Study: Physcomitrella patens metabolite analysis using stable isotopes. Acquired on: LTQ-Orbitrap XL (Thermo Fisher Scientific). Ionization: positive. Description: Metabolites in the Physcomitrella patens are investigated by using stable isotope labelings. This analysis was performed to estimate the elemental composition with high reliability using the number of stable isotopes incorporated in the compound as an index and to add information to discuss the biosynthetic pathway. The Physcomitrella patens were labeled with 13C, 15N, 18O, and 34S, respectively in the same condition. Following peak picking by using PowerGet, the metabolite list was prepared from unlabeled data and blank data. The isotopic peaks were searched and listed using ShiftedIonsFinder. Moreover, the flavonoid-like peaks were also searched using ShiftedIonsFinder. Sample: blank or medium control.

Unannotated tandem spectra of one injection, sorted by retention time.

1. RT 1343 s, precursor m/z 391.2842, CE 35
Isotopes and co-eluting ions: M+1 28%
149.029/999
150.176/45
167.119/247
278.932/362
373.023/52

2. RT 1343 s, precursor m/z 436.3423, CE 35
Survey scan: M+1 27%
390.428/288
391.092/999
400.957/44

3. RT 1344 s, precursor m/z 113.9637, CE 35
69.017/45
70.034/174
70.909/41
72.984/999
83.989/85
86.122/345
86.939/89
90.930/69
95.998/490
99.045/105
101.939/538
104.968/262

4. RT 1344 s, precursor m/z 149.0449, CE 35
121.024/78
131.064/42
133.039/999

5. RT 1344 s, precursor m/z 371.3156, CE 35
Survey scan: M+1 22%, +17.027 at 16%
111.038/44
129.128/391
147.059/632
177.158/50
240.741/468
259.040/999
312.018/69
325.017/50
329.906/127
339.184/40
349.123/44
353.111/166
355.097/167

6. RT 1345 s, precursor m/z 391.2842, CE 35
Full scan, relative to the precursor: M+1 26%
149.003/999
150.093/59
166.998/280
259.978/78
260.733/163
278.922/471
349.982/40

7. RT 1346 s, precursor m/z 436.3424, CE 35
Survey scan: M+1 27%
391.175/999
412.750/47

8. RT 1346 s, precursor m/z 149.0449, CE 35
121.039/83
133.022/999

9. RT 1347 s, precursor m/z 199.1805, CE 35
100.008/285
127.037/47
157.996/999
163.183/45
181.024/205
189.960/49

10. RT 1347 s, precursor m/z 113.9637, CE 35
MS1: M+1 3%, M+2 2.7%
55.070/63
69.988/229
71.893/324
73.009/999
86.031/372
96.088/330
101.138/135
104.878/221

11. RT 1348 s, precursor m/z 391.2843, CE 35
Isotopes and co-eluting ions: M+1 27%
149.030/999
150.046/50
167.108/230
278.896/386

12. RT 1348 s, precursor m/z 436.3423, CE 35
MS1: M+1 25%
390.926/999

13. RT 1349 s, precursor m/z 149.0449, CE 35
107.090/43
121.076/56
133.082/999

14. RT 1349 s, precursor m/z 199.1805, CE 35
74.056/617
100.044/201
117.119/58
153.136/46
157.991/999
181.060/167

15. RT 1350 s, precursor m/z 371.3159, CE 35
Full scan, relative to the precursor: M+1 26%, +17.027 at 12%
111.105/120
129.067/650
133.048/72
147.025/654
240.822/299
259.046/999
325.022/72
329.955/109
334.904/52
353.153/276
355.169/254

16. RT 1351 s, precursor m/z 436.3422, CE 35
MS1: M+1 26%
390.944/999

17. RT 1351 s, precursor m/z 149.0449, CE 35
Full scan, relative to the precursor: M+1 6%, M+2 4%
121.058/76
130.999/43
133.104/999

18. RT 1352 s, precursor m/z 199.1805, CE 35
74.098/687
100.105/190
116.993/45
152.966/47
157.979/999
181.081/212
189.910/45

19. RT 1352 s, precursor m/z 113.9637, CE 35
55.067/104
70.999/87
73.049/999
79.053/55
85.014/45
86.106/147
90.951/46
92.893/746
96.104/378
99.069/87

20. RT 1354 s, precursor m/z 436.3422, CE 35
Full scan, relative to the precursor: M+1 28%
390.294/117
391.058/999

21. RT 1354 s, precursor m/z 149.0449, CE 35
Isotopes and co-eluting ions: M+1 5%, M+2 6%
121.112/94
133.025/999

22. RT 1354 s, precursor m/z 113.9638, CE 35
69.016/77
72.929/999
86.091/127
96.057/370
99.941/176
104.977/224

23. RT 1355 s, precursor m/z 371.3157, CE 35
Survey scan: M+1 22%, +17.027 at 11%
111.052/101
129.079/498
147.083/504
240.257/104
240.891/263
258.950/999
311.252/56
325.044/41
326.224/49
329.765/107
353.027/206
355.065/116
360.861/52
362.257/104

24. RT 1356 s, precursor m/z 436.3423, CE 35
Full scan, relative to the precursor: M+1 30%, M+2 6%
390.320/126
391.035/999
395.020/64

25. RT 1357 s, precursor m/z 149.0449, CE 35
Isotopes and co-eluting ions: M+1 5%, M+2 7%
133.085/999

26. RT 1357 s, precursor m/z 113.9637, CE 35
69.077/59
69.906/219
72.990/999
79.090/101
84.093/118
91.034/111
94.038/93
96.125/231
96.993/277
98.939/87

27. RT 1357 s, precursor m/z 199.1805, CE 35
100.058/215
117.114/54
158.023/999
181.145/186

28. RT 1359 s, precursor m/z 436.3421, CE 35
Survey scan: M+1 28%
387.314/40
390.988/999

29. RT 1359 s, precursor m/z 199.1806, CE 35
74.056/649
100.060/173
158.057/999
163.090/43
181.089/191

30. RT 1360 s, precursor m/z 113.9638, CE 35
54.972/40
58.010/126
68.955/154
73.025/999
79.096/202
96.081/325
97.077/319
99.026/93
103.027/49

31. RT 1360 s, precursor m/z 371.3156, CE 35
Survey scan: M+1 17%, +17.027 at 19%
110.957/158
129.084/669
147.051/550
239.895/58
240.961/282
259.123/999
285.724/44
311.330/61
329.982/121
348.685/58
352.720/59
355.194/167
357.116/50
362.185/216
362.862/44
365.251/69

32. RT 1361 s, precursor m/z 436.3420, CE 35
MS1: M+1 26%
391.008/999

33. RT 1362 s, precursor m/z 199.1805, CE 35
74.036/579
100.103/228
117.150/61
157.967/999
181.042/189

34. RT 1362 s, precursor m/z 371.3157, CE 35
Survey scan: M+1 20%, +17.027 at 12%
129.094/477
147.048/524
240.252/47
240.908/388
259.056/999
273.720/45
311.228/85
330.040/72
352.838/322
355.104/129

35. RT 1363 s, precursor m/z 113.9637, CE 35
55.006/170
56.949/41
73.032/999
79.044/93
83.109/62
85.871/266
95.961/312
99.098/171

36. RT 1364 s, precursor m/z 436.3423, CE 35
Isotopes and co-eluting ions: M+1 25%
391.182/999
418.373/63

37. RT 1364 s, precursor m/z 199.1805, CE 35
74.062/754
100.042/256
117.146/86
158.091/999
181.147/281
189.825/56

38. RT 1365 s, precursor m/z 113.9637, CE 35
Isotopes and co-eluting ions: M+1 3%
68.988/59
70.025/67
73.008/999
82.083/59
84.025/69
96.035/585
97.058/225

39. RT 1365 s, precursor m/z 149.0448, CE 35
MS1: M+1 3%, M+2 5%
121.137/67
133.036/999

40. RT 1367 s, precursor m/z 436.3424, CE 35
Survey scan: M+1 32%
390.357/152
391.069/999
394.943/48

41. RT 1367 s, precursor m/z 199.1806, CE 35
100.104/281
117.147/63
158.060/999
181.057/135

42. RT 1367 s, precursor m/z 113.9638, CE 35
71.055/76
72.980/999
79.094/323
83.036/68
86.078/361
86.984/80
96.097/292
97.033/117
98.059/157
99.075/160

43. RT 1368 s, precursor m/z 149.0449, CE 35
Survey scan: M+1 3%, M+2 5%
107.106/47
121.122/84
133.010/999

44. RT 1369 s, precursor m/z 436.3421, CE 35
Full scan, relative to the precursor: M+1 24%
390.176/92
390.988/999

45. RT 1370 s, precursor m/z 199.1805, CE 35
74.031/638
100.100/217
157.186/42
158.004/999
181.017/217

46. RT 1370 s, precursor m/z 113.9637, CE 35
69.028/56
72.977/999
83.112/68
83.913/63
88.103/85
99.107/66
105.026/100

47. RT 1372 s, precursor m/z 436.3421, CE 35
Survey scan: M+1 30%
390.957/999

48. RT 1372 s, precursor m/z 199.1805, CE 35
100.097/185
117.113/69
157.949/999
181.121/165

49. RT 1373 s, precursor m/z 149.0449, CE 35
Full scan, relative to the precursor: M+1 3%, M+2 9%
107.121/48
121.077/80
133.052/999

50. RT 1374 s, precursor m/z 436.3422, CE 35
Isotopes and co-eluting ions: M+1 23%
391.175/999

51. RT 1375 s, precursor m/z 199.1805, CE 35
74.056/671
100.085/293
153.071/47
157.989/999
181.150/256

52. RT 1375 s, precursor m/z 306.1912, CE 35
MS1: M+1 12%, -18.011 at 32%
111.066/55
114.969/93
143.024/85
164.014/48
242.972/229
260.131/147
263.793/110
265.124/999
266.044/70
270.227/78
270.904/49
274.790/67
276.046/44
278.163/69
282.949/241
287.731/72
289.234/280

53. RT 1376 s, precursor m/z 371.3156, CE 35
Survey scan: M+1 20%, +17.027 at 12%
111.060/150
129.079/481
147.054/522
258.960/999
311.282/44
325.224/107
327.385/63
329.950/155
353.131/268
354.876/159
362.179/112

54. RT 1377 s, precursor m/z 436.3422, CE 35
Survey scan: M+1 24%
390.427/149
391.123/999

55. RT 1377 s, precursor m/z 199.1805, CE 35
74.108/694
100.038/270
117.123/54
158.008/999
181.102/188

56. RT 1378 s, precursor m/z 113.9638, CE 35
55.902/118
69.988/175
73.028/938
79.085/80
81.994/129
84.035/271
95.994/302
97.034/110
98.939/308
101.908/999
105.026/68

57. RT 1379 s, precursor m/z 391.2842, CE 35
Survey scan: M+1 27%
148.993/999
150.083/47
167.114/195
278.855/370
327.077/67

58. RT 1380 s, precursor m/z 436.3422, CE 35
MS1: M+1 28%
390.982/999

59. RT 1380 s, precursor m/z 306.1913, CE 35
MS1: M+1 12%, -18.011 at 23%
101.126/99
143.141/177
218.971/49
232.210/158
247.046/73
248.135/56
257.180/99
259.965/204
261.126/329
262.080/210
265.044/999
270.060/86
276.342/75
282.726/144
283.888/52
284.687/90
288.158/228
289.086/261

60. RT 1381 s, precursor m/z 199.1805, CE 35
74.052/729
100.127/233
152.991/54
158.082/999
181.165/243
